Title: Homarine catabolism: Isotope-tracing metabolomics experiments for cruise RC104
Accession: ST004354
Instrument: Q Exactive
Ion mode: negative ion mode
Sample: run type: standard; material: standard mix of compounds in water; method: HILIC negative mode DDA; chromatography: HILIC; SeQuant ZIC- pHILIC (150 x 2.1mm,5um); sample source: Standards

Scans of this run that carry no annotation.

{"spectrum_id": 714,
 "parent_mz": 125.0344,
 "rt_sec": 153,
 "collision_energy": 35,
 "peak_list": [[62.094, 2], [105.979, 2], [125.035, 100]]}

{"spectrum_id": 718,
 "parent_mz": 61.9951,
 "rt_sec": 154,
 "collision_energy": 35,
 "peak_list": [[60.992, 1], [61.987, 100], [61.995, 37]]}

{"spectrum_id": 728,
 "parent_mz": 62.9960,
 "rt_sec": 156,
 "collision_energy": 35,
 "peak_list": [[62.996, 100]]}

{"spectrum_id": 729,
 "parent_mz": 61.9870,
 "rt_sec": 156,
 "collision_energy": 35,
 "peak_list": [[60.992, 1], [61.987, 100], [61.995, 35]]}

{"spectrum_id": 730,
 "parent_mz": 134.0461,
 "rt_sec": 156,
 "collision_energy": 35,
 "peak_list": [[65.013, 1], [92.024, 4], [107.035, 20], [134.046, 100]]}

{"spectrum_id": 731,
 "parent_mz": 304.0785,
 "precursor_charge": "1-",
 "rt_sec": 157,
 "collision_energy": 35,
 "peak_list": [[61.987, 100], [92.016, 3], [185.825, 4]]}

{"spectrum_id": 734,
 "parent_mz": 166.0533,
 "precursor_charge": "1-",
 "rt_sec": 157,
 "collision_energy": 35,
 "peak_list": [[79.956, 47], [80.964, 4], [166.053, 100]]}

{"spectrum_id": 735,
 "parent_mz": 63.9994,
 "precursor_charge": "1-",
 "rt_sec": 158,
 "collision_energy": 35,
 "peak_list": [[62.996, 1], [63.961, 4], [63.991, 100], [63.999, 41]]}

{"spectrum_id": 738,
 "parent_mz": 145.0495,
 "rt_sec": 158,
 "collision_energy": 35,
 "peak_list": [[63.000, 6], [77.942, 7], [96.080, 8], [99.008, 100], [99.080, 18], [107.875, 7], [118.040, 87], [145.051, 35]]}

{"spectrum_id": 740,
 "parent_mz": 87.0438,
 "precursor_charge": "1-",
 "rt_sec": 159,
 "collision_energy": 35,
 "peak_list": [[50.055, 1], [64.921, 1], [64.946, 1], [64.979, 1], [87.044, 100]]}

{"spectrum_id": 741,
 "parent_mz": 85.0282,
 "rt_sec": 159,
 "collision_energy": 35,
 "peak_list": [[55.018, 9], [57.033, 19], [70.053, 4], [85.028, 100]]}

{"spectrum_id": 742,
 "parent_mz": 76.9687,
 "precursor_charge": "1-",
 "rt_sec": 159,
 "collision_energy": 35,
 "peak_list": [[59.966, 3], [59.984, 4], [76.969, 100]]}

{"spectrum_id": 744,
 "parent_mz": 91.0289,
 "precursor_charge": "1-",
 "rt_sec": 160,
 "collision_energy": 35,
 "peak_list": [[50.002, 25], [59.013, 5], [59.966, 8], [64.018, 4], [74.990, 79], [75.961, 15], [79.992, 2], [91.029, 100]]}

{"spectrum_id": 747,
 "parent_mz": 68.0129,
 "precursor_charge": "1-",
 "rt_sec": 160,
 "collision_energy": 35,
 "peak_list": [[50.002, 34], [65.997, 2], [68.013, 100]]}

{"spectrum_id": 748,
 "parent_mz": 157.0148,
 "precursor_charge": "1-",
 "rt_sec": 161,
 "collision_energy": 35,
 "peak_list": [[65.013, 3], [74.993, 4], [78.972, 4], [79.980, 5], [90.970, 27], [92.049, 15], [93.053, 57], [113.060, 17], [115.029, 2], [116.927, 2], [130.040, 9], [157.015, 100]]}

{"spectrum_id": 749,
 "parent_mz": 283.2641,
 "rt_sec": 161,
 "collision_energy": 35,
 "peak_list": [[283.264, 100]]}

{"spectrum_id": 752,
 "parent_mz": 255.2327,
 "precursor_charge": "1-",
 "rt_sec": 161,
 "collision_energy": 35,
 "peak_list": [[255.233, 100]]}

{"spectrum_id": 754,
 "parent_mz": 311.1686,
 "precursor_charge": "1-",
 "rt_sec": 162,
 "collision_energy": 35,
 "peak_list": [[56.995, 5], [58.918, 1], [80.031, 1], [96.891, 1], [119.965, 1], [163.128, 1], [166.054, 3], [183.011, 16], [184.019, 3], [188.939, 12], [197.028, 1], [204.913, 6], [206.949, 4], [244.074, 1], [292.104, 1], [292.910, 1], [311.169, 100]]}

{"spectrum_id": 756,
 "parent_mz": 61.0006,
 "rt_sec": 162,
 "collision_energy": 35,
 "peak_list": [[60.992, 100]]}

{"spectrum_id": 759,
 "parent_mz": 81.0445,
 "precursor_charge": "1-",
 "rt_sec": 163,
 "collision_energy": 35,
 "peak_list": [[64.018, 5], [65.013, 20], [81.045, 100]]}

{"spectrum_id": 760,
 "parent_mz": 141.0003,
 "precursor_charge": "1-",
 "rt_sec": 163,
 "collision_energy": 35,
 "peak_list": [[58.963, 3], [63.961, 20], [69.985, 5], [74.901, 5], [74.993, 100], [93.033, 6], [114.009, 6], [141.001, 21]]}

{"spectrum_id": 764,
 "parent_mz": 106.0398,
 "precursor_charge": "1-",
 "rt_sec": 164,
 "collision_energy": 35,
 "peak_list": [[64.018, 11], [65.013, 16], [74.054, 1], [79.029, 1], [106.040, 100]]}

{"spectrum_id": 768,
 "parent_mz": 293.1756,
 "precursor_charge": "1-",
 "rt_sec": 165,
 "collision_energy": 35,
 "peak_list": [[71.013, 7], [192.115, 6], [220.146, 42], [221.154, 100], [236.105, 83], [293.178, 30]]}

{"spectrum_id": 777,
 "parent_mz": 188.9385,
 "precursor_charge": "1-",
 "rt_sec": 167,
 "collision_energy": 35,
 "peak_list": [[56.995, 92], [59.984, 23], [147.066, 3], [188.939, 100]]}

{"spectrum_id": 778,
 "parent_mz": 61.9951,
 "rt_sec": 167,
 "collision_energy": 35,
 "peak_list": [[61.987, 100], [61.995, 38]]}

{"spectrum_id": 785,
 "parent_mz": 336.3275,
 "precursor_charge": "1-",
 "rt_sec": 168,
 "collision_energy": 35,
 "peak_list": [[58.029, 4], [70.019, 2], [102.105, 2], [124.164, 2], [152.139, 2], [183.797, 2], [190.882, 2], [203.132, 2], [226.810, 3], [296.118, 2], [336.328, 100]]}

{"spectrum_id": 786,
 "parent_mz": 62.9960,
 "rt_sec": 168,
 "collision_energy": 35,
 "peak_list": [[62.996, 100]]}

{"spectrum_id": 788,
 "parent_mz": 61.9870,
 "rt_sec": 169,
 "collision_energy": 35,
 "peak_list": [[60.992, 1], [61.987, 100], [61.995, 39]]}

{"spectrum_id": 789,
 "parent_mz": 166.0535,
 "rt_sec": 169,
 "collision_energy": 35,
 "peak_list": [[79.956, 45], [80.964, 3], [166.054, 100]]}

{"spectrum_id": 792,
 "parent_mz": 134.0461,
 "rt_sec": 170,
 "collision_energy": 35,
 "peak_list": [[65.013, 1], [92.024, 4], [107.035, 20], [134.046, 100]]}

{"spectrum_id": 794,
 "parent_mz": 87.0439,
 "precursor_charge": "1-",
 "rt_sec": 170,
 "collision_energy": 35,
 "peak_list": [[87.044, 100]]}

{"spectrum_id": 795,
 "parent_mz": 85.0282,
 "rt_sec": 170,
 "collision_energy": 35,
 "peak_list": [[55.018, 4], [57.033, 11], [68.083, 3], [70.093, 3], [70.969, 3], [79.958, 4], [85.028, 100]]}

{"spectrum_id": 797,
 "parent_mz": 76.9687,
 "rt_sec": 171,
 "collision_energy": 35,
 "peak_list": [[59.966, 3], [59.984, 3], [76.969, 100]]}

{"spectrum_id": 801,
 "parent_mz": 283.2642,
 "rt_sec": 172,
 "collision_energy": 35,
 "peak_list": [[283.264, 100]]}

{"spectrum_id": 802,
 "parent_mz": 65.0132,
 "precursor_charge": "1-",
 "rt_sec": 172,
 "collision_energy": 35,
 "peak_list": [[64.005, 3], [64.969, 2], [65.013, 100]]}

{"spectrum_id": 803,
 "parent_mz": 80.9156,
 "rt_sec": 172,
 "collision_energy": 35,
 "peak_list": [[64.018, 2], [65.013, 8], [80.916, 100]]}

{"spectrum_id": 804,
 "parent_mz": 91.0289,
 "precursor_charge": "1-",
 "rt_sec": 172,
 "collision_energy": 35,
 "peak_list": [[50.002, 20], [59.013, 5], [59.966, 6], [64.018, 5], [74.990, 62], [75.961, 10], [91.029, 100]]}

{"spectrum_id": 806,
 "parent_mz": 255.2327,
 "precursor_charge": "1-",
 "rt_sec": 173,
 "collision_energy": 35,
 "peak_list": [[255.233, 100]]}

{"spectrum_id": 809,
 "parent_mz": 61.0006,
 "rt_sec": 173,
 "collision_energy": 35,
 "peak_list": [[60.992, 100]]}

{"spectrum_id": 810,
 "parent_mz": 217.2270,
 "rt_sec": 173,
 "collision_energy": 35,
 "peak_list": [[61.917, 100], [65.052, 87], [120.039, 85], [159.043, 97], [159.996, 93], [166.955, 88]]}

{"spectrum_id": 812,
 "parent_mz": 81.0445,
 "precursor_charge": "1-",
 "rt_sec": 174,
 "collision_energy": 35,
 "peak_list": [[64.018, 5], [65.013, 18], [81.045, 100]]}

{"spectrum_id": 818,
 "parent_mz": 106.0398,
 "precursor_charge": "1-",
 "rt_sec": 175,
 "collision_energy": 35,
 "peak_list": [[64.018, 11], [65.013, 14], [67.903, 1], [73.876, 1], [79.029, 1], [91.955, 1], [106.040, 100]]}

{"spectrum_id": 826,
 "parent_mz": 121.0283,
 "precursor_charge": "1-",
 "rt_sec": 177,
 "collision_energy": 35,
 "peak_list": [[65.997, 16], [93.033, 23], [121.028, 100]]}

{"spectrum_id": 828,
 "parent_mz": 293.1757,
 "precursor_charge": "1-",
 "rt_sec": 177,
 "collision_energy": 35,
 "peak_list": [[71.013, 7], [192.115, 6], [220.147, 43], [221.154, 100], [236.105, 80], [293.178, 25]]}

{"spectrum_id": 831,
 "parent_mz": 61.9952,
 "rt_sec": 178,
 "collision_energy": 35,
 "peak_list": [[60.992, 1], [61.987, 100], [61.995, 36]]}

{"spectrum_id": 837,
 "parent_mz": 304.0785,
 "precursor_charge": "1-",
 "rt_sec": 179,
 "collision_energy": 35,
 "peak_list": [[61.987, 100], [221.278, 3]]}

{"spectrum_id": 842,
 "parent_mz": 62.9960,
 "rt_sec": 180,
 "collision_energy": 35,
 "peak_list": [[60.992, 1], [62.996, 100]]}

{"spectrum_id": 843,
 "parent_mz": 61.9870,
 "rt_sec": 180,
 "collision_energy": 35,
 "peak_list": [[60.992, 1], [61.987, 100], [61.995, 39]]}

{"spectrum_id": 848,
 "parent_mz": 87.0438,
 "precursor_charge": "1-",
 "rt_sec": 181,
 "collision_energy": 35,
 "peak_list": [[70.484, 1], [79.102, 1], [87.044, 100]]}

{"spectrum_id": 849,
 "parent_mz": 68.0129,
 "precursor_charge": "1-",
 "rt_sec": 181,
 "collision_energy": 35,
 "peak_list": [[50.002, 37], [54.365, 1], [62.073, 1], [65.000, 1], [65.997, 4], [68.013, 100]]}

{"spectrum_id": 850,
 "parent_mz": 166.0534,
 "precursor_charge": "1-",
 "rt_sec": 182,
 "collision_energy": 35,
 "peak_list": [[79.956, 46], [80.964, 4], [166.054, 100]]}
